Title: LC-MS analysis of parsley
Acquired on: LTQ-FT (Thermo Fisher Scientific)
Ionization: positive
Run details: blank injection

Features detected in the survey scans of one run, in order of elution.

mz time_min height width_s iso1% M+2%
409.2680 67.88 1.0e3 26 - -
442.0090 67.88 9.9e2 29 - -
342.2544 67.94 1.5e3 48 - -
328.2751 68.05 1.5e3 22 - -
526.2024 68.15 1.5e3 43 - -
650.0110 68.15 1.5e3 43 - -
526.2178 68.26 1.2e3 39 - -
650.0294 68.26 1.2e3 39 - -
581.5735 68.31 1.6e3 13 - -
390.2677 68.31 1.2e3 317 - -
552.5281 68.37 1.4e3 49 - -
344.2701 68.47 1.1e3 43 - -
526.2070 68.53 1.6e3 68 - -
690.6484 68.59 1.5e3 36 - -
472.2506 68.70 2.7e3 84 - -
552.5335 68.75 1.7e3 30 - -
502.3010 68.75 1.1e3 68 - -
409.2845 68.75 1.1e3 39 - -
552.5118 69.02 1.9e3 48 - -
328.2752 69.02 1.7e3 56 - -
581.5745 69.08 1.7e3 39 - -
526.1882 69.08 1.4e3 32 - -
613.8942 69.13 2.1e3 32 - -
1381.2070 69.13 1.1e3 26 - -
736.6713 69.13 9.9e2 35 - -
472.2506 69.18 3.0e3 42 - -
650.0056 69.18 1.6e3 26 - -
344.2700 69.18 1.5e3 42 - -
526.1962 69.18 1.4e3 35 - -
480.4407 69.18 1.1e3 29 - -
613.8798 69.40 1.0e3 41 - -
342.2544 69.45 1.9e3 23 - -
690.6515 69.61 1.5e3 44 - -
581.5985 69.72 1.9e3 25 - -
650.0189 69.72 1.6e3 70 - -
552.5256 69.72 1.5e3 22 - -
789.3015 69.72 9.7e2 60 - -
581.6048 69.77 1.6e3 41 - -
650.0088 69.88 1.8e3 32 - -
690.6300 69.93 1.9e3 22 - -
442.0112 69.93 1.1e3 22 - -
381.0421 69.93 1.1e3 9 - -
613.8946 69.98 2.3e3 35 - -
581.5857 69.98 2.1e3 35 - -
552.5080 69.98 2.1e3 22 - -
480.4432 69.98 1.5e3 44 - -
502.2809 69.98 1.2e3 38 - -
789.2894 69.98 1.1e3 35 - -
229.1801 70.03 3.1e3 32 - -
295.2272 70.03 1.2e3 468 - -
480.4505 70.03 1.1e3 22 - -
534.0538 70.03 9.8e2 22 - -
250.1781 70.09 1.9e3 35 - -
344.2701 70.09 1.6e3 73 - -
381.0475 70.09 1.2e3 38 - -
409.2728 70.09 1.2e3 129 - -
613.9067 70.14 2.2e3 38 - -
690.6415 70.14 1.8e3 57 - -
211.1695 70.14 1.3e3 41 - -
480.4559 70.14 1.2e3 67 - -
736.6869 70.14 1.1e3 57 - -
417.3583 70.19 1.4e3 328 - -
650.0300 70.19 1.3e3 13 - -
426.3069 70.19 9.9e2 51 - -
502.2911 70.24 1.1e3 86 - -
409.2803 70.30 1.2e3 48 - -
552.5161 70.40 1.7e3 41 - -
526.2070 70.40 1.6e3 41 - -
526.1946 70.46 1.5e3 26 - -
408.2784 70.46 1.1e3 279 - -
1381.1885 70.46 1.0e3 19 - -
342.2544 70.51 2.0e3 29 - -
649.9979 70.51 1.6e3 16 - -
502.2743 70.51 1.1e3 16 - -
581.5716 70.56 1.7e3 35 - -
480.4370 70.56 1.2e3 26 - -
354.9324 70.62 2.5e3 892 - -
552.4943 70.62 1.6e3 26 - -
281.2479 70.62 1.0e3 415 - -
342.2545 70.73 2.2e3 32 - -
552.5192 70.78 1.6e3 23 - -
255.1595 70.83 1.6e3 29 - -
526.2096 70.83 1.4e3 23 - -
650.0256 70.83 1.4e3 19 - -
325.2562 70.89 2.5e3 390 - -
690.6510 70.89 1.7e3 19 - -
363.2930 70.89 1.2e3 482 - -
328.2753 70.94 2.2e3 185 - -
344.2702 70.94 1.8e3 67 - -
613.8946 71.05 1.9e3 22 - -
526.2000 71.05 1.5e3 48 - -
395.2232 71.05 1.0e3 280 - -
502.2826 71.05 9.8e2 51 - -
613.9173 71.10 2.2e3 38 - -
552.5273 71.10 1.8e3 38 - -
690.6609 71.10 1.8e3 29 - -
581.6070 71.10 1.7e3 45 - -
311.2222 71.10 1.6e3 387 - -
480.4642 71.10 1.2e3 41 - -
502.3034 71.10 1.2e3 48 - -
409.2856 71.10 1.1e3 29 - -
381.0606 71.10 9.7e2 32 - -
337.2198 71.15 1.4e3 457 26 -
346.2595 71.21 1.2e3 275 - -
526.2173 71.26 1.6e3 38 - -
472.2509 71.31 3.3e3 56 - -
581.5847 71.31 2.0e3 60 - -
657.4804 71.31 1.2e3 105 39 -
736.6655 71.31 1.2e3 16 - -
409.2643 71.31 1.2e3 32 - -
404.3200 71.37 1.2e3 269 - -
376.2884 71.42 2.7e3 325 23 23
381.2439 71.42 2.6e3 102 21 -
390.3042 71.42 1.4e3 80 - -
613.9254 71.42 1.3e3 48 - -
469.2518 71.42 1.1e3 171 - -
480.4363 71.47 1.5e3 47 - -
502.2744 71.47 1.1e3 44 - -
426.2890 71.47 1.0e3 378 - -
364.2701 71.58 1.7e3 190 - -
246.1343 71.58 1.5e3 646 - -
279.2073 71.68 2.3e3 25 - -
581.5686 71.84 2.2e3 16 - -
552.4904 71.84 2.2e3 22 - -
526.1839 71.84 1.9e3 19 - -
381.0319 71.84 1.1e3 25 - -
387.1650 71.89 2.4e3 15 - -
420.2301 71.89 1.1e3 16 - -
549.0815 71.99 2.4e3 20 - -
404.1903 71.99 2.3e3 18 - -
448.2345 71.99 1.2e3 43 - -
613.9122 72.04 3.1e3 19 - -
791.3518 72.04 1.9e3 17 - -
480.4571 72.04 1.7e3 19 - -
502.2959 72.04 1.6e3 19 - -
386.1690 72.04 1.4e3 37 - -
690.6468 72.09 2.4e3 14 - -
650.0220 72.09 2.4e3 17 - -
552.5185 72.09 2.2e3 19 - -
581.5974 72.09 2.2e3 19 - -
526.2087 72.09 1.9e3 19 - -
480.4522 72.09 1.7e3 14 - -
482.1045 72.09 1.6e3 28 - -
736.6883 72.09 1.5e3 14 - -
409.2766 72.09 1.1e3 37 - -
498.2617 72.13 1.5e3 51 41 -
789.3064 72.13 1.4e3 11 - -
281.1026 72.13 1.0e3 30 - -
262.0806 72.18 3.0e3 34 31 -
369.1708 72.18 2.5e3 31 - -
790.4116 72.18 2.5e3 25 50 -
652.4081 72.18 2.3e3 22 37 -
863.2522 72.18 2.2e3 25 71 53
445.2346 72.18 2.1e3 57 29 -
770.3908 72.18 2.1e3 28 49 -
502.2903 72.18 1.3e3 14 - -
427.1356 72.18 1.2e3 43 - -
381.0510 72.18 1.2e3 25 - -
442.0151 72.18 1.1e3 25 - -
477.0779 72.22 3.2e3 31 - -
826.2687 72.22 2.4e3 22 71 -
528.1099 72.22 1.9e3 28 - -
771.3414 72.22 1.6e3 28 46 -
607.2284 72.22 1.5e3 19 60 -
599.2419 72.22 9.9e2 22 87 -
579.4098 72.22 9.8e2 42 - -
613.8952 72.27 3.3e3 16 - -
474.2500 72.27 2.9e3 46 26 -
406.1547 72.27 2.8e3 25 42 -
418.2148 72.27 2.4e3 48 31 -
471.1342 72.27 2.0e3 28 27 -
1381.2013 72.27 1.8e3 14 - -
432.2299 72.27 1.7e3 46 - -
487.2455 72.27 1.1e3 46 - -
581.2627 72.27 1.1e3 25 - -
387.1923 72.27 1.1e3 28 - -
526.1832 72.27 9.7e2 17 - -
460.2708 72.31 2.0e3 33 - -
480.4464 72.31 1.4e3 14 - -
249.2034 72.31 1.4e3 38 - -
649.9886 72.36 2.4e3 14 - -
389.1842 72.36 2.4e3 37 - -
480.4338 72.36 1.9e3 22 - -
303.1258 72.36 1.2e3 32 - -
333.1590 72.41 2.1e3 30 - -
280.2487 72.41 1.6e3 38 - -
550.4924 72.50 2.0e3 297 - -
472.2509 72.55 3.1e3 42 - -
690.5992 72.55 2.4e3 22 - -
673.4818 72.55 1.4e3 24 - -
613.8559 72.55 1.3e3 11 - -
294.2644 72.55 1.1e3 36 - -
581.5498 72.55 1.0e3 19 - -
354.3192 72.59 3.3e3 232 - -
342.2539 72.59 2.3e3 26 - -
354.3368 72.59 1.9e3 22 - -
283.2635 72.59 1.7e3 627 - -
755.5366 72.63 3.0e3 31 45 -
552.4954 72.63 3.0e3 32 - -
328.2747 72.63 2.6e3 67 - -
373.2407 72.63 2.1e3 42 - -
329.2872 72.63 1.9e3 42 - -
644.5908 72.63 1.7e3 10 - -
381.0365 72.63 1.4e3 34 - -
1381.1794 72.67 3.2e3 24 - -
736.6567 72.67 3.2e3 23 - -
613.8691 72.67 3.2e3 17 - -
1104.9649 72.67 3.0e3 12 - -
849.9869 72.67 2.3e3 15 - -
920.8154 72.67 2.2e3 21 - -
409.2538 72.67 2.2e3 15 - -
513.2769 72.67 1.9e3 31 - -
575.5044 72.67 1.5e3 40 - -
743.5143 72.67 9.8e2 21 - -
342.2539 72.71 2.4e3 11 - -
535.4581 72.71 1.3e3 133 - -
679.5722 72.74 2.2e3 31 - -
404.3185 72.74 1.8e3 11 - -
297.2428 72.74 1.7e3 315 - -
561.4718 72.81 2.7e3 18 - -
254.0969 72.81 1.7e3 11 - -
256.0951 72.85 3.2e3 11 - -
255.5301 72.89 3.1e3 23 - -
409.2926 72.89 3.1e3 15 - -
851.1331 72.89 3.0e3 19 - -
253.1495 72.89 2.5e3 15 - -
844.0805 72.92 3.3e3 21 - -
253.0680 72.92 3.3e3 29 - -
419.1130 72.92 3.1e3 15 - -
427.3084 72.92 3.1e3 12 - -
506.1424 72.92 2.7e3 15 - -
250.6832 72.92 2.6e3 13 - -
425.0169 72.92 2.6e3 17 - -
253.1098 72.92 2.5e3 34 - -
849.0598 72.92 2.4e3 19 - -
253.1277 72.92 2.3e3 29 - -
253.0413 72.92 2.0e3 21 - -
811.1587 72.95 3.3e3 17 - -
517.4678 72.95 3.2e3 32 - -
253.0637 72.95 3.2e3 27 - -
532.6132 72.95 3.2e3 25 - -
253.0656 72.95 3.0e3 31 - -
501.0116 72.95 2.6e3 19 - -
406.5847 72.95 2.6e3 14 - -
659.1216 72.95 2.5e3 25 - -
254.3047 72.95 2.5e3 23 - -
253.0277 72.95 2.4e3 19 - -
874.1543 72.95 2.4e3 27 - -
682.2959 72.95 2.2e3 43 - -
253.1375 72.95 2.2e3 19 - -
253.0446 72.95 2.2e3 23 - -
253.1250 72.95 2.1e3 29 - -
253.0326 72.95 2.0e3 29 - -
253.1209 72.95 2.0e3 27 - -
253.1535 72.95 1.8e3 23 - -
450.7861 72.99 3.3e3 31 - -
593.0632 72.99 3.0e3 25 - -
327.6850 72.99 2.8e3 34 - -
650.1558 72.99 2.5e3 23 85 -
506.1784 72.99 2.3e3 17 - -
253.1083 73.02 3.2e3 25 - -
253.1059 73.02 2.8e3 29 - -
253.0502 73.02 2.7e3 27 - -
859.1642 73.02 2.6e3 19 - -
356.4510 73.02 2.5e3 15 - -
253.0523 73.02 2.5e3 29 - -
254.2882 73.06 3.0e3 27 - -
327.6950 73.06 2.9e3 31 - -
520.8385 73.06 2.9e3 21 - -
595.0435 73.06 2.7e3 27 - -
253.1051 73.06 2.7e3 31 - -
253.0628 73.06 2.6e3 25 - -
253.1226 73.06 1.9e3 31 - -
253.0481 73.09 2.4e3 29 - -
356.4667 73.16 2.3e3 10 - -
533.4424 73.16 2.0e3 309 - -
563.4895 73.20 2.4e3 304 - -
735.6340 73.20 2.0e3 45 - -
411.3632 73.23 2.8e3 688 - -
413.3789 73.23 1.9e3 520 - -
342.2533 73.23 1.8e3 11 - -
630.0276 73.23 1.3e3 11 - -
251.8934 73.27 2.9e3 9 - -
619.5518 73.27 2.1e3 149 - -
707.5678 73.27 1.7e3 47 - -
599.4364 73.27 1.5e3 34 - -
255.5116 73.27 1.4e3 11 - -
344.2693 73.30 1.9e3 15 - -
763.6313 73.34 1.5e3 297 - -
613.9225 73.34 1.4e3 14 - -
394.6598 73.34 1.3e3 23 - -
635.5092 73.34 1.2e3 9 - -
397.3468 73.34 1.1e3 55 - -
387.3474 73.34 1.1e3 90 - -
715.5214 73.34 1.1e3 120 - -
909.7603 73.34 1.1e3 69 - -
325.2556 73.38 2.5e3 36 - -
647.5472 73.38 1.6e3 331 - -
649.5266 73.38 1.6e3 262 - -
651.5400 73.38 1.4e3 23 - -
657.4795 73.38 1.3e3 125 - -
620.5544 73.38 1.3e3 15 - -
472.2492 73.42 3.3e3 27 - -
650.0193 73.42 3.0e3 19 - -
502.2923 73.42 2.1e3 20 - -
442.0181 73.42 1.9e3 20 - -
392.2880 73.46 2.1e3 72 - -
681.5529 73.46 1.1e3 202 - -
415.2547 73.51 1.1e3 231 - -
593.4995 73.55 1.1e3 46 - -
552.5087 73.60 2.5e3 37 - -
344.2696 73.60 1.7e3 17 - -
313.3109 73.60 1.5e3 1045 - -
475.4007 73.65 1.6e3 416 - -
503.4319 73.65 1.4e3 230 - -
613.8817 73.70 2.6e3 53 - -
591.4840 73.70 2.0e3 154 32 -
246.1342 73.74 2.7e3 37 - -
286.3107 73.74 2.5e3 20 - -
459.2808 73.74 1.0e3 156 - -
581.5737 73.79 2.2e3 50 - -
374.3634 73.79 1.3e3 11 - -
199.9882 73.84 1.6e3 14 - -
679.5735 73.84 1.5e3 317 - -
484.2786 73.84 1.1e3 29 - -
358.0831 73.89 1.8e3 14 - -
469.2515 73.89 1.6e3 45 - -
503.4676 73.89 1.5e3 102 - -
227.9830 73.89 1.4e3 14 - -
432.2385 73.89 1.3e3 23 - -
530.2844 73.89 1.3e3 14 - -
489.2576 73.89 1.2e3 92 - -
258.9834 73.89 1.1e3 17 - -
510.2780 73.89 9.9e2 32 - -
409.1628 73.93 2.5e3 26 18 -
344.2699 73.93 2.1e3 35 - -
404.2075 73.93 1.8e3 38 - -
502.2456 73.93 1.1e3 21 - -
418.2233 73.98 2.2e3 23 24 -
735.6370 73.98 1.5e3 313 - -
613.8723 74.03 2.3e3 30 - -
552.4928 74.03 2.0e3 62 - -
526.1839 74.03 1.8e3 62 - -
480.4297 74.03 1.4e3 56 - -
378.2494 74.03 1.0e3 218 - -
581.5636 74.08 2.1e3 26 - -
690.6039 74.08 2.0e3 30 - -
552.4828 74.08 1.9e3 21 - -
649.9839 74.08 1.9e3 30 - -
526.1751 74.08 1.6e3 21 - -
363.2930 74.08 1.5e3 182 - -
480.4222 74.08 1.4e3 24 - -
1381.1454 74.08 1.4e3 26 - -
789.2565 74.08 1.2e3 18 - -
502.2600 74.08 1.1e3 27 - -
709.5846 74.08 1.0e3 275 - -
695.5692 74.13 1.0e3 294 - -
581.5565 74.18 1.0e3 21 - -
355.2307 74.23 2.9e3 377 - -
283.0970 74.28 1.3e3 24 - -
325.2561 74.33 2.9e3 45 - -
690.6118 74.33 1.8e3 30 - -
453.3696 74.33 1.4e3 25 - -
342.2543 74.39 3.0e3 74 - -
736.6538 74.44 1.3e3 52 - -
526.2019 74.49 1.6e3 22 - -
371.3275 74.49 1.1e3 19 - -
389.3634 74.54 1.6e3 463 - -
409.2649 74.54 1.1e3 37 - -
1104.9667 74.54 1.1e3 40 - -
381.0396 74.59 1.2e3 46 - -
392.2887 74.75 1.7e3 299 - -
467.3225 74.75 1.4e3 50 - -
279.1596 74.75 1.3e3 86 - -
342.2545 74.80 3.0e3 40 19 -
821.6734 74.80 1.1e3 146 49 -
409.2606 74.80 1.0e3 37 - -
311.1859 74.85 2.9e3 22 - -
705.5896 74.85 1.7e3 333 - -
484.3494 74.85 1.4e3 46 - -
613.8751 74.90 2.1e3 12 - -
581.5666 74.90 2.0e3 12 - -
552.4893 74.90 2.0e3 12 - -
690.6060 74.90 1.8e3 12 - -
526.1815 74.90 1.7e3 12 - -
649.9849 74.90 1.6e3 18 - -
480.4277 74.90 1.3e3 19 - -
502.2646 74.90 1.3e3 34 - -
297.2429 74.95 2.4e3 213 - -
667.6082 75.00 1.2e3 146 - -
526.1965 75.11 1.9e3 12 - -
502.2785 75.11 1.2e3 31 - -
526.2059 75.16 1.7e3 47 - -
650.0163 75.16 1.6e3 16 - -
480.4506 75.16 1.3e3 38 - -
613.9055 75.21 2.2e3 34 - -
581.5972 75.21 1.9e3 22 - -
690.6426 75.21 1.8e3 22 - -
502.2885 75.21 1.1e3 31 - -
789.3001 75.21 1.0e3 31 - -
